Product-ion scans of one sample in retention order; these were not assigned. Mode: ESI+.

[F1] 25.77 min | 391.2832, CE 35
```
149.0393;53
150.0525;34
166.9539;45
230.1371;67
244.9234;47
279.9663;100
326.2812;41
327.6938;48
331.1266;33
374.3526;61
```

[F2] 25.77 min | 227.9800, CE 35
```
138.0697;19
138.9570;60
153.9916;18
156.0644;22
168.0677;6
181.9391;79
185.9677;33
186.9199;19
200.0919;100
210.0675;14
```

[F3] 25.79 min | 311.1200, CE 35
```
136.0616;5
164.9992;18
181.9875;100
294.1956;8
```

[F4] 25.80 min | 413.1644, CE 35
```
306.7570;5
312.2381;6
349.1773;8
358.2259;10
370.8033;5
377.1032;33
383.2560;7
384.4312;5
390.0685;5
395.0111;100
```

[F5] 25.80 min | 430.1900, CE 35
```
300.9838;5
310.2826;5
320.9822;6
383.7896;12
408.8903;5
413.0648;100
```

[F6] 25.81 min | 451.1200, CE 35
```
289.2590;41
303.3147;69
347.2827;67
362.3818;100
389.0564;80
391.2853;64
413.3124;66
421.4817;48
433.3822;49
437.9141;43
```

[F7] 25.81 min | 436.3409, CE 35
```
289.0544;8
292.3004;9
374.3558;36
375.3229;7
391.0738;100
400.2213;7
418.1057;16
419.2576;11
```

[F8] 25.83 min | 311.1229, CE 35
```
136.0466;5
165.0213;13
182.1031;100
294.1397;5
```

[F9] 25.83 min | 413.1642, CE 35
```
163.0318;9
263.2690;5
288.8400;5
307.0077;7
312.1603;23
343.9056;5
357.9383;8
377.1486;28
395.0874;100
401.3814;5
```

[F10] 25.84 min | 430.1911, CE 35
```
306.1874;6
319.3091;4
337.3476;6
375.9458;4
395.3450;7
399.0920;9
411.7961;29
412.9533;100
421.4231;22
```

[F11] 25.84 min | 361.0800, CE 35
```
150.8704;31
214.1831;7
247.8926;15
269.2349;37
280.0363;23
317.2785;16
319.7793;13
325.9226;28
340.3248;11
343.0702;100
```

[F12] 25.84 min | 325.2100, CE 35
```
268.2024;35
269.1368;100
```

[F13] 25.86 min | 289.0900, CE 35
```
126.9448;100
271.1117;6
```

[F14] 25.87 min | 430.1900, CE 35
```
211.0301;8
236.8097;9
322.2971;6
366.4510;9
375.7362;7
377.7006;6
386.2718;9
411.6662;36
412.9567;100
418.2994;7
```

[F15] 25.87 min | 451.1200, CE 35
```
289.2417;71
302.8914;100
346.0049;14
356.3073;27
389.1233;73
391.3252;45
400.6539;57
406.9042;15
412.9228;23
433.1834;58
```

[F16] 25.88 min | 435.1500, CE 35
```
291.0604;18
333.0905;7
373.2343;100
375.1360;43
417.2563;29
418.2652;5
```

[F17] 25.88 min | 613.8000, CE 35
```
328.2923;90
444.2373;75
498.4993;91
504.0640;56
564.4753;94
565.5539;57
577.5706;66
587.9343;100
590.0779;75
595.8232;63
```

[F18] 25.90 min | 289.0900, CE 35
```
126.9801;100
```

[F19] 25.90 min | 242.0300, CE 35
```
200.2333;13
200.8967;100
```

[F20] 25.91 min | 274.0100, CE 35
```
184.9007;81
196.1819;19
215.8040;12
225.9163;23
227.9597;23
231.8979;15
232.9471;50
251.0098;16
256.1241;100
257.0693;41
```

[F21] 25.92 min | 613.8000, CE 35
```
317.1120;24
465.1785;44
469.9238;97
506.2088;100
533.7380;28
577.1110;41
577.8975;34
581.3036;40
596.2657;38
597.1294;83
```

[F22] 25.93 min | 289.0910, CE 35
```
126.8972;100
```

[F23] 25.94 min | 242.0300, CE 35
```
200.8284;100
224.1448;14
232.4404;12
```

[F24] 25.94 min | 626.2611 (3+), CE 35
```
370.0563;5
498.1679;14
569.2372;12
614.4457;27
681.6435;100
682.4818;21
745.7664;12
746.5309;6
1852.2288;11
```

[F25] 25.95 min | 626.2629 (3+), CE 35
```
370.0541;8
497.7762;7
498.5241;10
608.2151;9
614.6591;18
681.5555;100
737.0154;10
745.3144;6
746.0156;6
1733.2034;16
```

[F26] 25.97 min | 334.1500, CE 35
```
227.0601;18
288.8543;100
298.2533;8
306.0915;13
307.1005;9
315.9957;67
320.6712;54
```

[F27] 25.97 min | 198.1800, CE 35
```
80.9069;86
82.8808;67
94.9727;39
96.9327;80
106.9612;92
110.8703;35
114.0277;48
121.0839;100
142.0751;38
180.0610;93
```

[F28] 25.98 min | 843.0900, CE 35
```
424.6501;69
590.3959;42
616.1188;59
651.0453;40
681.1331;53
713.7393;35
760.4823;66
798.6513;100
807.1270;29
824.7056;97
```

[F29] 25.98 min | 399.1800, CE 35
```
157.8941;30
267.0686;22
270.0368;74
281.1760;30
284.9069;22
311.1207;23
339.2930;45
358.0075;100
379.2124;28
381.1883;56
```

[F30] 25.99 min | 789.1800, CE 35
```
617.9274;46
635.7341;24
663.4352;54
676.0294;28
691.0865;26
739.8953;100
740.7923;37
742.2141;21
744.5275;78
768.9620;80
```

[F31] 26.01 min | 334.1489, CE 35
```
271.2567;5
288.9108;100
292.9671;8
306.7344;6
316.1428;30
323.8017;21
325.0736;10
327.0660;5
```

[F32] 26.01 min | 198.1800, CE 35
```
81.0367;24
82.9380;69
92.9556;18
95.1223;20
96.9468;54
106.9206;29
121.0705;14
128.1278;33
156.9398;100
180.0394;42
```

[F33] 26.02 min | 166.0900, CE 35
```
120.0248;100
149.0230;10
```

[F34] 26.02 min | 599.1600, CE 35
```
286.8704;8
311.1016;100
437.2495;8
477.8768;5
498.5180;4
525.9980;13
539.0673;5
546.5870;7
562.2808;5
581.4341;6
```

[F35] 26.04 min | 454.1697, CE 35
```
244.1801;47
289.0107;97
331.3634;50
345.1902;100
364.2670;38
365.9487;28
392.3769;32
432.7053;27
436.1397;43
445.4459;34
```

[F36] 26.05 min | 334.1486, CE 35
```
129.9215;8
150.0812;5
201.1316;11
259.2715;12
275.1180;11
288.1126;14
288.9776;100
314.0234;7
316.1421;30
```

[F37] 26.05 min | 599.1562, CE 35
```
311.2842;100
380.1852;6
518.6957;6
539.3361;5
555.1881;7
556.1639;5
558.1136;7
581.2283;7
584.5834;11
```

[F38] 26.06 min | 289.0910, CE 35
```
126.9889;98
127.9393;100
231.0382;6
244.0525;6
249.0328;5
261.2988;5
268.0043;4
272.2463;5
273.1154;4
```

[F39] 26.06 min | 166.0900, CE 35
```
119.9789;100
148.9778;9
```

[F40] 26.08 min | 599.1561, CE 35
```
311.1423;100
414.7894;4
519.1968;4
581.0885;12
```

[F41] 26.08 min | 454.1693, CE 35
```
188.0020;71
289.0216;100
324.8877;16
388.8878;17
391.1143;22
407.4444;28
408.1149;55
411.2719;91
435.3442;24
436.2664;38
```

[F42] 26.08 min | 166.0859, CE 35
```
119.9581;100
148.9603;10
```

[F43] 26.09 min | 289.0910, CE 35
```
126.9458;100
127.9732;88
272.1393;8
```

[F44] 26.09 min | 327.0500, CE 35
```
174.9833;17
214.9096;33
250.9669;82
267.9393;7
269.1636;13
270.2214;100
286.0135;9
307.0707;11
309.2064;35
321.0171;12
```

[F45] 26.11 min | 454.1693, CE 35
```
127.1604;18
166.1741;13
228.0367;10
244.0365;12
256.7969;12
288.9662;100
380.3994;15
407.8072;13
436.3422;7
```

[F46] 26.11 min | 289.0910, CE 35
```
126.9151;85
127.9144;100
201.0601;4
249.2520;6
272.0254;9
272.8851;6
280.2339;5
281.7317;5
```

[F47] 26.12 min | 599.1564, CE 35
```
280.1706;15
311.0442;67
312.2691;100
336.9228;9
437.7012;19
499.0192;10
538.9682;48
558.9493;11
562.3030;22
568.4094;22
```

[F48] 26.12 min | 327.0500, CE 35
```
159.1569;9
175.0067;10
215.0035;19
229.2182;14
233.0279;20
250.9168;68
270.2993;100
281.1057;11
285.0587;11
308.9570;17
```

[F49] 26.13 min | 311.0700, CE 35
```
136.1135;6
149.0212;17
164.9913;21
182.0476;100
185.0039;24
293.1692;11
294.1708;12
```

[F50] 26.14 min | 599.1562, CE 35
```
311.1580;39
312.1895;100
438.4901;9
564.1456;5
580.3529;28
582.4824;10
585.7193;13
588.4292;9
```

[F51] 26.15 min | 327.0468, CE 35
```
174.8464;21
185.1732;13
215.2086;23
233.1536;37
250.8637;100
268.0252;20
269.2044;44
270.2314;83
291.2812;15
308.9372;24
```

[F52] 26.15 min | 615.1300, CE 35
```
234.1762;25
326.2683;25
387.3220;43
480.4616;23
485.1678;56
486.7439;28
523.2003;36
578.7053;25
597.3339;42
605.8906;100
```

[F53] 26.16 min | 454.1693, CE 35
```
166.1246;13
244.0138;55
288.9062;83
290.0322;77
387.4529;47
396.1387;25
412.7645;13
418.8772;26
436.8573;100
440.2943;30
```

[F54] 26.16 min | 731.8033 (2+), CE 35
```
518.5532;28
615.6561;38
670.6998;52
688.6957;29
700.8107;40
714.2836;64
722.8721;95
723.5014;100
1118.5570;23
1334.6288;28
```

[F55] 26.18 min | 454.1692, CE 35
```
285.0689;8
289.0718;100
290.0695;8
292.9922;12
363.3075;12
367.2134;7
396.1386;25
407.3611;23
437.0741;36
446.3935;20
```

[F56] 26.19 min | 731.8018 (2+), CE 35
```
592.7556;44
624.2854;39
679.5633;81
688.6689;56
701.1744;53
709.8629;52
714.6362;75
722.9175;75
723.6028;100
1334.6608;45
```

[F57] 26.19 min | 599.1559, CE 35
```
311.3219;100
312.3093;82
365.7742;15
493.9331;78
539.3395;36
571.3826;10
```

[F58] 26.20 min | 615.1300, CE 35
```
439.2119;19
449.0754;32
449.9827;41
486.5375;36
560.8306;73
580.3073;19
596.7509;34
597.3578;28
604.0594;55
608.0648;100
```

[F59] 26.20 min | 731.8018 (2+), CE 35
```
615.4664;21
679.5278;31
688.4749;20
709.1602;22
710.1592;28
714.0206;22
714.9811;17
718.1417;18
723.0546;100
1334.5938;17
```

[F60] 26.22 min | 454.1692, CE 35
```
244.0894;24
288.9393;40
290.0171;100
362.9882;7
375.1166;5
411.2345;5
419.0836;13
437.0999;48
444.0825;12
```

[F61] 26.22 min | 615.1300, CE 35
```
294.1038;18
327.1899;24
525.0710;15
534.5896;9
536.1052;29
567.0552;45
573.7744;100
576.5866;10
597.6524;30
606.4734;14
```

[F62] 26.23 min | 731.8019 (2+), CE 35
```
623.6925;17
680.0286;12
688.5390;13
696.5992;12
710.9745;22
714.7370;53
723.0827;100
774.4747;23
1118.9314;12
1334.3419;18
```

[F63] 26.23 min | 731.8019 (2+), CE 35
```
518.5047;27
616.2803;34
670.9150;33
679.7422;45
710.4258;45
714.4203;78
722.9318;100
723.8735;68
1334.5477;45
1335.6757;31
```

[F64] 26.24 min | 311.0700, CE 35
```
148.9355;18
165.0102;14
181.9815;100
185.0656;35
293.1799;6
294.2123;10
```

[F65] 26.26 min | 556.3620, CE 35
```
166.1492;24
279.1312;16
331.0815;14
376.3748;15
390.9921;100
423.1275;19
492.9370;22
498.0289;25
499.0967;9
519.9265;11
```

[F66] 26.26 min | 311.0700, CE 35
```
135.8663;4
149.0137;19
164.9350;16
182.0655;100
185.0172;34
264.9659;5
293.2405;5
294.2179;7
```

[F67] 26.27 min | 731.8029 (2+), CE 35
```
616.5250;19
623.7670;21
639.4257;25
706.2685;26
715.2737;21
718.4531;21
723.1136;100
724.3766;41
821.8381;41
1334.5524;54
```

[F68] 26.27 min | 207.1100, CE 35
```
89.0250;10
101.0263;6
133.0511;56
145.0101;41
151.0252;100
189.0572;16
194.7787;5
199.2476;4
```

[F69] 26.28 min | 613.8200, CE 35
```
362.2542;19
374.1050;50
433.2098;57
444.1236;28
448.2399;17
451.2823;30
506.5738;100
542.3931;31
567.0057;16
576.9955;36
```

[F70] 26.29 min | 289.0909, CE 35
```
126.9240;100
```

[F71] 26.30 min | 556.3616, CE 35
```
268.2172;16
390.9487;100
411.8297;10
475.1605;30
481.2757;9
519.9527;11
531.9612;36
537.9654;15
539.2163;10
549.3199;38
```

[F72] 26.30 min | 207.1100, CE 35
```
89.0020;12
132.9257;60
145.0990;48
151.0815;100
161.1081;14
165.8317;10
178.9534;8
188.9520;15
```

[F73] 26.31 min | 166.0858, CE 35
```
119.9937;13
120.9441;100
149.9280;11
```

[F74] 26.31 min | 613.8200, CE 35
```
359.1392;10
383.6852;9
448.2925;52
563.5357;14
564.8113;100
566.2578;17
598.2952;30
```

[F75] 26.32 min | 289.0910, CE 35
```
126.9066;100
```

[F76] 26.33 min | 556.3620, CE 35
```
165.9095;15
268.1557;13
391.1140;100
394.1048;16
476.2584;11
498.4734;17
516.7245;13
520.1810;20
538.1417;22
547.6923;14
```

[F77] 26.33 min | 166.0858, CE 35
```
120.0894;15
120.9894;100
149.9983;11
```

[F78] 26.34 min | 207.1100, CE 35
```
133.0301;64
144.8987;44
151.0340;100
161.0542;11
165.8925;5
188.9721;16
```

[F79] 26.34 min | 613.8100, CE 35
```
222.0855;34
447.7327;51
505.7076;63
506.9213;100
512.4178;32
528.3197;37
532.0904;84
567.0758;33
571.1912;63
577.0175;47
```

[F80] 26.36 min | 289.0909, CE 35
```
126.9644;100
```

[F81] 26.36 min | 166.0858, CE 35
```
120.0365;18
120.9730;100
149.9742;11
```

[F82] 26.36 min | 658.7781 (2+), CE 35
```
414.8956;28
454.9149;26
465.5446;32
474.3180;100
474.9560;56
539.1193;27
599.5166;76
608.5447;80
627.9733;49
649.8450;61
```

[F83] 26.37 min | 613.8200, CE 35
```
416.3948;100
447.9842;34
454.6866;19
483.9110;24
553.6371;24
554.4440;15
585.2245;16
595.4344;14
598.5020;36
603.8514;19
```

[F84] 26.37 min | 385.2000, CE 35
```
220.1294;100
321.1744;37
322.8255;7
338.9340;44
341.8616;10
344.1572;9
354.2718;17
367.2009;57
370.9572;20
373.8142;13
```

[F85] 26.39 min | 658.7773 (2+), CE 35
```
474.2892;100
474.9226;42
538.9521;18
585.4754;20
599.3339;63
608.3776;56
609.0772;18
628.1498;49
650.0460;26
752.4542;18
```

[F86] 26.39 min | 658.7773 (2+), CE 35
```
474.4484;100
475.3651;24
538.9650;9
585.4496;9
599.5255;31
608.5626;37
627.7441;12
628.3582;19
642.1443;9
649.9976;13
```

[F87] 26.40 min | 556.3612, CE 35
```
330.7982;22
341.3356;8
360.3647;13
392.2084;100
476.1182;8
513.4395;16
527.4417;15
535.6606;86
543.9211;76
548.4948;32
```

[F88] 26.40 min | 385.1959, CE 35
```
166.0939;16
220.0877;97
321.2182;100
325.2707;25
339.3061;40
357.9800;23
367.0240;60
367.7755;15
373.6676;23
376.0327;32
```

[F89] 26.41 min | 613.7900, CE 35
```
358.3206;32
448.3139;100
577.1422;30
598.9625;18
```

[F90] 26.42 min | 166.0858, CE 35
```
119.9590;100
148.9430;11
```

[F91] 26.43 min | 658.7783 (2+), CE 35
```
423.7445;12
474.5701;100
539.0513;13
599.4187;30
600.2023;15
608.4265;49
628.1068;38
628.7606;15
637.2343;21
642.1640;14
```

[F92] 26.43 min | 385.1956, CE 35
```
184.8993;15
220.1465;80
252.0367;12
253.1390;25
321.1315;56
339.2361;65
342.2276;19
348.9209;31
366.7871;31
367.4179;100
```

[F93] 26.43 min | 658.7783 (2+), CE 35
```
415.1310;16
423.9051;18
454.7812;20
474.3779;100
475.0350;54
599.5425;40
608.6087;81
627.9798;65
628.6779;15
650.0800;34
```

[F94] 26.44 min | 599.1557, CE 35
```
300.9989;10
311.1606;100
357.2972;13
372.0280;7
434.1531;30
435.1063;10
518.4430;7
576.8683;40
580.8942;9
587.2360;8
```

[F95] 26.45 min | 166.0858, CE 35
```
119.9668;100
148.9032;9
```

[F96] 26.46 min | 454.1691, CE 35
```
244.1039;8
289.0392;100
408.0349;8
411.2729;4
417.6531;4
418.7151;6
435.2379;4
438.2271;8
```

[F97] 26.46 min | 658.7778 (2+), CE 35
```
455.0652;11
474.5370;100
539.1808;8
565.3371;10
599.5751;41
608.5461;46
627.9190;23
628.6672;15
649.8643;8
650.4821;16
```

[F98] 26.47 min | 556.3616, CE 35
```
279.1520;21
390.9078;55
391.9836;100
427.0450;27
483.9969;30
525.9279;23
539.7393;51
544.2643;70
547.7948;14
548.9838;17
```

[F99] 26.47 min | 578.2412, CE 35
```
251.1087;9
275.0969;8
289.0807;7
359.2095;8
377.0325;39
394.4538;7
395.1398;100
412.9437;62
533.0338;4
```

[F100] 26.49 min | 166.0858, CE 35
```
119.9315;100
148.9393;9
```

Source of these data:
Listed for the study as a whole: food metagenome, blank sample
Acquired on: LTQ-FT (Thermo Fisher Scientific)
This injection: food: Tofu; organism: food metagenome
Project: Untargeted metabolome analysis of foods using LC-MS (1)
